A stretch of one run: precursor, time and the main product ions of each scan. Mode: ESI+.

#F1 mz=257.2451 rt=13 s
#mz  I
58.0554  4.9
84.9614  5.0
98.9627  5.3
130.9333  9.0
140.9096  12.5
158.9285  28.5
159.9144  4.7
166.9488  5.3
176.9363  27.9
177.9270  6.5
178.9732  12.0
183.9558  5.1
186.9247  7.7
194.9442  100.0
195.9439  35.7
196.9423  13.7
196.9852  5.1
197.0425  4.7
206.9663  15.2
212.9604  5.6
234.9589  8.4
234.9977  6.2

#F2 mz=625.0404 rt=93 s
#mz  I
331.9505  2.0
393.9698  4.3
413.9771  2.3
415.9721  2.6
455.9884  2.7
475.9909  3.7
477.9879  5.9
540.0049  15.8
541.0068  5.0
558.0158  4.6
622.0284  100.0
623.0307  35.2

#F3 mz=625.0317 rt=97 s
#mz  I
331.9523  2.8
351.9585  2.2
393.9678  5.3
413.9762  3.3
415.9733  2.0
455.9862  2.6
475.9922  3.4
477.9869  7.1
540.0050  16.6
541.0082  4.6
558.0161  5.8
622.0276  100.0
623.0314  34.4

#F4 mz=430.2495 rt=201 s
#mz  I
103.0956  3.2
115.0389  11.8
123.1121  7.2
148.0089  3.2
159.0651  45.2
160.0729  3.1
216.1220  100.0
217.1290  4.3
218.1348  3.0
242.1380  6.5
242.8139  3.3
281.9955  3.5
300.9827  3.1

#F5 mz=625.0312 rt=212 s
#mz  I
331.9538  2.7
393.9684  4.0
413.9752  3.0
415.9749  2.3
455.9888  3.5
475.9929  4.7
477.9877  6.0
540.0059  16.6
541.0060  3.8
558.0153  4.9
622.0287  100.0
623.0315  32.1

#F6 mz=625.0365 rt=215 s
#mz  I
331.9542  2.6
393.9711  4.7
413.9777  2.8
415.9740  2.2
455.9876  3.3
475.9919  4.6
477.9880  7.1
540.0054  18.6
541.0096  5.5
558.0164  5.6
622.0296  100.0
623.0313  38.8

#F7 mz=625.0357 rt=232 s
#mz  I
331.9529  2.7
393.9704  3.3
413.9773  3.1
415.9719  3.1
455.9870  2.9
475.9935  4.3
477.9900  5.9
540.0051  15.3
541.0120  4.2
558.0194  5.2
622.0289  100.0
623.0314  36.2

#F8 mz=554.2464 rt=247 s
#mz  I
126.0218  1.4
183.1228  1.2
184.0745  1.1
199.1546  1.3
284.0500  1.4
395.2628  1.2
434.3241  1.1
500.2181  3.9
506.2288  1.9
518.2328  7.8
519.2258  1.9
536.2419  35.5
537.2449  10.3
538.2529  3.9
540.2332  1.1
552.2355  1.7
554.2504  100.0

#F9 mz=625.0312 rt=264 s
#mz  I
289.9435  2.5
331.9550  3.0
351.9609  2.5
393.9720  5.6
413.9810  2.5
415.9788  2.9
455.9889  3.7
475.9993  5.1
477.9892  8.0
540.0065  17.0
541.0148  5.0
558.0186  5.9
622.0294  100.0
623.0342  35.0

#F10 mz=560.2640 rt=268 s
#mz  I
384.1602  4.5
387.1189  5.3
462.2880  4.6
557.2421  5.2
558.2363  5.8
560.2664  100.0

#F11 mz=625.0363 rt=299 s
#mz  I
289.9420  2.2
331.9520  2.2
393.9714  3.3
413.9775  3.3
455.9809  4.2
475.9930  3.6
477.9904  7.4
540.0052  15.3
541.0079  4.0
558.0190  5.6
559.0182  2.0
622.0289  100.0
623.0303  32.2

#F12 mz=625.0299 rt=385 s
#mz  I
331.9557  3.1
393.9710  4.3
413.9774  2.6
415.9692  2.8
455.9872  3.3
475.9928  4.4
477.9899  6.0
540.0056  19.0
541.0059  4.7
558.0148  4.6
622.0294  100.0
623.0318  33.0

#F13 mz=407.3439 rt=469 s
#mz  I
83.0501  2.3
86.0934  5.8
98.9877  3.6
124.9979  11.1
184.0733  100.0
185.0729  3.6
262.2548  5.6
263.2616  2.3
264.2677  48.5
265.2697  6.1
348.8155  2.9

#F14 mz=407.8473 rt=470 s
#mz  I
86.0946  7.9
93.0720  3.6
125.0013  9.3
184.0724  100.0
185.0750  10.7
225.0408  3.8
262.2554  3.7
264.2675  59.6
265.2714  14.8

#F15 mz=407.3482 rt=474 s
#mz  I
87.0975  2.3
124.9979  6.5
184.0723  100.0
185.0766  7.7
186.0804  2.1
262.2537  6.1
264.2668  46.6
265.2737  12.2

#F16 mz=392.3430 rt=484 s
#mz  I
125.0005  11.5
149.0248  7.8
184.0719  100.0
185.0699  4.9
194.1961  4.2
236.2376  4.2
250.2497  4.1
264.2669  33.5
265.2734  11.0

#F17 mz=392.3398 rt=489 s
#mz  I
125.0005  22.5
149.0231  7.0
184.0727  100.0
224.9019  5.1
236.2398  5.8
264.2682  61.2
265.2736  10.6

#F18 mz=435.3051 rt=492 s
#mz  I
125.0015  5.7
157.0138  4.6
184.0724  100.0
189.0005  5.6
195.0420  5.9
212.0533  4.5
226.0388  5.0
256.0564  4.4
257.0841  4.9
260.0112  4.7
263.1120  4.3
264.2632  19.8
265.2696  8.1
273.0032  4.6
274.0019  16.0

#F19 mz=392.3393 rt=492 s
#mz  I
86.0976  4.3
104.1051  5.2
125.0005  11.4
184.0725  100.0
185.0809  6.3
222.0633  4.3
228.9406  4.3
236.2373  5.6
264.2672  61.8
265.2784  7.2
341.3605  4.6

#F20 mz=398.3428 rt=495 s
#mz  I
115.9630  11.7
117.9555  5.4
124.9973  20.3
133.9747  9.5
173.0068  5.1
177.9833  4.6
184.0726  100.0
185.0729  7.5
247.9309  7.1
264.2713  32.8
265.2715  5.5

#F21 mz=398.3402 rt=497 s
#mz  I
115.9637  11.7
117.9330  5.7
117.9548  9.4
124.9984  11.1
148.9580  4.8
183.0227  6.0
184.0727  100.0
250.2536  11.7
262.2560  9.8
264.2694  25.3
265.2581  7.2

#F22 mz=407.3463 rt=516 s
#mz  I
86.0956  4.1
125.0006  8.5
184.0723  100.0
185.0778  4.2
262.2517  4.3
264.2675  45.8
265.2730  12.2

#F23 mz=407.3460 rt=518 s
#mz  I
86.0895  2.2
124.9994  15.2
184.0735  100.0
185.0746  7.5
264.2684  40.8
265.2694  10.9

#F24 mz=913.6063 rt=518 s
#mz  I
184.0715  23.3
264.9981  4.8
265.9879  7.2
266.9931  25.3
268.0010  10.1
269.0103  10.2
282.0150  10.0
283.9139  6.6
283.9971  100.0
285.0003  19.9
286.0013  7.9
305.9799  13.2
306.9813  9.2
310.0131  6.5
485.1444  5.3
612.6115  11.1
614.6100  4.8
630.6241  12.2
631.6281  5.8
657.3632  8.3
832.4894  4.9
910.5918  5.7

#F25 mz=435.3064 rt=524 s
#mz  I
86.0949  10.1
125.0014  8.2
140.9865  7.0
155.0101  4.4
155.0342  5.3
157.0122  4.1
184.0261  5.6
184.0725  100.0
185.0760  4.9
219.0350  6.0
223.0990  7.7
230.0219  4.0
235.0921  4.2
258.8824  4.6
264.2700  27.1
272.9951  5.1
273.9984  5.3
275.9946  4.7
303.0209  4.4

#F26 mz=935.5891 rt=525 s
#mz  I
104.1053  6.8
146.9822  5.5
206.0562  10.8
303.9893  8.0
305.9801  100.0
306.9792  24.1
373.3890  3.4
935.5871  8.5

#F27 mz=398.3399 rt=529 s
#mz  I
86.0951  5.0
115.9635  10.8
124.9970  16.8
184.0713  100.0
185.0797  4.9
262.2557  9.7
264.2396  5.2
264.2702  29.3
265.2740  9.9

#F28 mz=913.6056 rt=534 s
#mz  I
184.0721  25.9
264.9996  5.2
265.9927  13.0
266.9960  23.1
268.0052  22.8
282.0081  4.2
283.9998  100.0
284.9660  4.6
284.9967  20.4
305.9813  30.4
306.9808  8.3
307.9680  5.0
310.0142  13.0
390.3718  4.2
582.2947  4.3
612.5914  7.6
614.6329  4.7
630.6320  16.2
671.3312  4.3
877.5667  4.1
911.5761  7.1

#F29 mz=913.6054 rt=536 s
#mz  I
184.0731  8.1
262.2500  4.2
264.2756  4.1
265.9890  11.7
266.9964  21.1
268.0072  4.3
282.0079  4.9
283.0204  5.5
283.9998  100.0
284.9968  12.0
286.0006  7.1
291.0208  6.9
305.9822  19.8
306.9799  8.0
307.9844  4.1
310.0105  5.2
612.5966  7.1
630.6210  3.9
650.5220  3.8
832.4945  5.2
910.5845  7.0
911.5689  4.4

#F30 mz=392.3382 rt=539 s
#mz  I
86.0949  8.6
87.0998  2.6
121.0259  3.4
125.0000  7.4
149.0238  87.8
150.0226  5.0
184.0728  100.0
185.0748  6.2
236.2270  7.4
264.2240  3.3
264.2699  46.3
265.2661  9.2
340.3548  3.3

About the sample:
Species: Homo sapiens
Instrument: maXis
Study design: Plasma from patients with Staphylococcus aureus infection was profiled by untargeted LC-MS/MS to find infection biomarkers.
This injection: material: plasma
Dataset: S aureus infection biomarkers
MassIVE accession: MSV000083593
